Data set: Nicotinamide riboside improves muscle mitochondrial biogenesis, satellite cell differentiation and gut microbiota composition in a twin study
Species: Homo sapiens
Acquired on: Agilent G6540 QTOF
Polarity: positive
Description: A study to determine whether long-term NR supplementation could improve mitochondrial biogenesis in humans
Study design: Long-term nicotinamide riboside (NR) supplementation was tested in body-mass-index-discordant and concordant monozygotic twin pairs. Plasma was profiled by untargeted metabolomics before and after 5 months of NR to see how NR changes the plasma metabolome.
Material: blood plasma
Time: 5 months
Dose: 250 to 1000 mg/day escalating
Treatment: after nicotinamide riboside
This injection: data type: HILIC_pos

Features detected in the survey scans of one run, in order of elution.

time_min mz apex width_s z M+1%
5.68 501.199 4.1e2 5 - -
5.69 479.216 4.8e2 24 - -
5.69 333.300 4.5e2 31 - -
5.69 243.205 4.2e2 7 - -
5.70 784.526 7.4e2 9 1 76
5.70 395.354 5.7e2 7 - -
5.70 148.096 4.4e2 16 - -
5.71 190.108 7.3e2 5 - -
5.71 166.086 4.3e2 4 - -
5.71 566.571 4.3e2 7 - -
5.71 302.305 4.1e2 18 - -
5.71 166.122 4.1e2 18 - -
5.72 243.287 6.8e2 20 - -
5.72 322.282 6.1e2 4 - -
5.72 469.394 4.7e2 4 - -
5.72 285.297 4.5e2 17 - -
5.72 428.381 4.2e2 23 - -
5.72 257.222 4.2e2 5 - -
5.73 316.320 5.3e2 9 - -
5.73 615.486 5.0e2 10 - -
5.73 222.146 4.9e2 6 - -
5.73 794.652 3.9e2 4 - -
5.73 400.218 3.9e2 10 - -
5.73 440.364 3.7e2 5 - -
5.73 365.344 3.3e2 6 - -
5.74 497.422 7.1e2 5 - -
5.74 57.033 5.2e2 8 - -
5.74 145.076 4.7e2 5 - -
5.74 282.278 4.7e2 11 - -
5.74 402.358 3.9e2 2 - -
5.74 235.000 3.9e2 7 - -
5.74 605.382 3.8e2 7 - -
5.74 313.366 3.5e2 10 - -
5.75 178.121 5.1e2 7 - -
5.75 488.267 3.7e2 4 - -
5.76 193.974 6.0e2 27 - -
5.77 311.316 6.8e2 5 - -
5.77 229.197 4.3e2 10 - -
5.77 316.323 4.1e2 10 - -
5.78 141.066 6.9e2 6 - -
5.78 203.104 6.8e2 14 - -
5.78 196.125 5.5e2 11 - -
5.78 702.534 3.9e2 33 - -
5.78 585.479 3.4e2 4 - -
5.79 750.563 5.2e2 20 - -
5.79 242.224 4.4e2 4 - -
5.79 530.403 3.9e2 10 - -
5.79 557.444 3.8e2 9 - -
5.79 212.176 3.8e2 17 - -
5.79 576.322 3.8e2 10 - -
5.79 351.331 3.7e2 12 - -
5.79 151.035 3.7e2 7 - -
5.80 212.146 7.0e2 4 - -
5.80 178.123 5.3e2 15 - -
5.81 517.394 7.5e2 15 - -
5.81 152.947 6.9e2 10 - -
5.81 374.362 5.4e2 6 - -
5.81 210.160 4.9e2 16 - -
5.81 488.271 4.3e2 5 - -
5.81 131.162 3.9e2 3 - -
5.81 176.143 3.8e2 15 - -
5.83 141.958 6.7e2 5 - -
5.83 266.222 6.5e2 9 - -
5.83 284.331 4.6e2 11 - -
5.83 183.113 4.4e2 5 - -
5.83 572.452 3.4e2 6 - -
5.84 314.343 4.6e2 4 - -
5.84 398.372 3.5e2 4 - -
5.85 157.134 5.3e2 10 - -
5.85 125.071 4.9e2 5 - -
5.85 162.126 3.5e2 4 - -
5.85 509.221 3.4e2 7 - -
5.86 213.141 4.9e2 5 - -
5.86 325.200 4.5e2 17 - -
5.87 158.155 5.4e2 9 - -
5.87 114.091 4.3e2 9 - -
5.88 644.495 7.3e2 21 - -
5.88 226.162 6.5e2 10 - -
5.88 181.133 5.5e2 12 - -
5.88 155.117 5.4e2 6 - -
5.88 256.174 5.2e2 18 - -
5.88 378.323 4.8e2 7 - -
5.88 179.128 4.6e2 4 - -
5.88 497.427 4.5e2 5 - -
5.88 182.962 4.3e2 4 - -
5.88 316.319 3.8e2 7 - -
5.89 90.055 6.0e2 16 - -
5.89 394.165 5.8e2 15 - -
5.90 245.065 6.2e2 7 - -
5.90 605.389 4.7e2 25 - -
5.90 152.070 4.0e2 8 - -
5.90 145.075 3.4e2 7 - -
5.91 409.372 6.3e2 6 - -
5.91 300.202 5.1e2 16 - -
5.91 234.223 4.6e2 7 - -
5.91 782.643 4.5e2 37 - -
5.91 566.570 4.3e2 20 - -
5.91 124.039 3.7e2 2 - -
5.92 513.419 5.8e2 16 - -
5.92 413.266 5.4e2 15 - -
